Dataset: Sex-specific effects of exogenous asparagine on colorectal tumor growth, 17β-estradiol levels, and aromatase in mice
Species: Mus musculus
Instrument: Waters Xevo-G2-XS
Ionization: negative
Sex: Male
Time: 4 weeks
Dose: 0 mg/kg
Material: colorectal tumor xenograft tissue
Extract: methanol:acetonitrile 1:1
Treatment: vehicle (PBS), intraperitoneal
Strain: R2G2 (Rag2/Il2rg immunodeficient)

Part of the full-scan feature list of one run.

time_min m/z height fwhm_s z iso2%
2.49 858.627 2.4e3 3 - -
2.49 535.303 2.4e3 3 - -
2.49 695.464 1.3e3 6 1 -
2.49 114.935 1.1e3 63 - -
2.50 873.702 1.6e3 6 - -
2.50 148.038 1.2e3 7 - -
2.50 284.264 9.4e2 1 - -
2.50 202.985 1.5e3 7 - -
2.51 170.080 5.9e3 4 - -
2.51 416.076 5.9e3 3 1 -
2.51 188.018 5.5e3 3 - -
2.51 204.065 3.4e3 5 - -
2.51 684.450 1.8e3 6 2 -
2.51 185.043 1.4e3 4 - -
2.51 935.582 1.4e3 5 - -
2.51 190.015 1.1e3 2 - -
2.51 263.031 9.9e2 3 - -
2.51 402.116 7.7e3 3 - -
2.51 1028.658 7.5e3 4 1 72
2.51 1010.601 7.0e3 5 1 -
2.51 942.581 6.7e3 4 1 -
2.51 932.560 6.6e3 3 1 37
2.51 157.049 6.5e3 7 - -
2.51 300.038 6.0e3 17 - -
2.51 231.005 5.8e3 10 - -
2.51 994.610 4.7e3 4 1 53
2.51 916.563 4.7e3 4 1 -
2.51 450.204 4.7e3 3 1 -
2.51 755.369 4.4e3 2 1 -
2.51 158.044 3.8e3 2 - -
2.51 448.133 3.7e3 3 - -
2.51 1026.644 3.7e3 2 - -
2.51 415.091 3.6e3 4 - -
2.51 1048.645 3.4e3 3 1 -
2.51 325.062 3.4e3 3 - -
2.51 369.059 3.4e3 4 - -
2.51 1022.632 3.3e3 4 1 75
2.51 137.985 2.8e3 5 - -
2.51 1008.592 2.5e3 4 1 -
2.51 1050.664 2.3e3 5 1 -
2.51 963.617 2.2e3 4 - -
2.51 1052.683 2.2e3 4 1 -
2.51 429.112 2.1e3 4 - -
2.51 1027.660 1.9e3 3 - -
2.51 171.022 1.9e3 3 - -
2.51 919.584 1.7e3 5 - -
2.51 1054.696 1.7e3 3 - -
2.51 145.013 1.6e3 3 - -
2.51 129.018 1.5e3 8 - -
2.51 87.008 1.4e3 3 - -
2.51 375.139 1.3e3 3 - -
2.51 265.147 1.3e3 9 - -
2.51 964.596 1.3e3 4 - -
2.51 811.630 1.3e3 3 - -
2.51 292.094 1.1e3 3 - -
2.51 1074.656 1.1e3 3 - -
2.51 427.096 1.1e3 3 - -
2.51 377.083 1.0e3 2 - -
2.51 179.995 1.0e3 3 - -
2.51 434.086 1.0e3 2 - -
2.52 970.608 7.5e3 5 1 -
2.52 753.355 7.4e3 2 1 -
2.52 311.047 5.9e3 3 - -
2.52 966.578 5.6e3 4 1 -
2.52 333.092 5.1e3 3 - -
2.52 968.593 4.4e3 4 - -
2.52 1192.662 3.6e3 3 1 -
2.52 992.599 2.9e3 4 1 -
2.52 982.573 2.7e3 4 1 -
2.52 290.072 2.6e3 4 1 -
2.52 1018.614 2.2e3 3 1 88
2.52 1016.640 2.2e3 4 1 97
2.52 497.286 2.2e3 7 1 -
2.52 1015.642 1.9e3 3 - -
2.52 413.166 1.9e3 3 - -
2.52 494.141 1.8e3 3 - -
2.52 991.583 1.8e3 4 - -
2.52 775.158 1.6e3 2 - -
2.52 1046.631 1.5e3 3 1 -
2.52 1059.759 1.5e3 3 1 -
2.52 403.125 1.5e3 3 - -
2.52 1042.669 1.4e3 3 - -
2.52 957.046 1.4e3 3 2 -
2.52 344.072 1.4e3 4 - -
2.52 367.042 1.3e3 3 - -
2.52 834.005 1.3e3 4 2 -
2.52 140.984 1.2e3 5 - -
2.52 1076.671 1.2e3 3 - -
2.52 399.150 1.1e3 3 - -
2.52 431.122 1.1e3 3 - -
2.52 378.116 1.1e3 3 - -
2.52 846.006 1.0e3 3 - -
2.52 585.096 1.0e3 2 - -
2.52 162.010 9.0e2 3 - -
2.53 414.060 6.9e3 3 - -
2.53 191.018 4.2e3 5 - -
2.53 303.081 3.0e3 4 - -
2.53 122.023 3.0e3 4 - -
2.53 769.151 2.9e3 3 - -
2.53 998.636 2.8e3 4 1 -
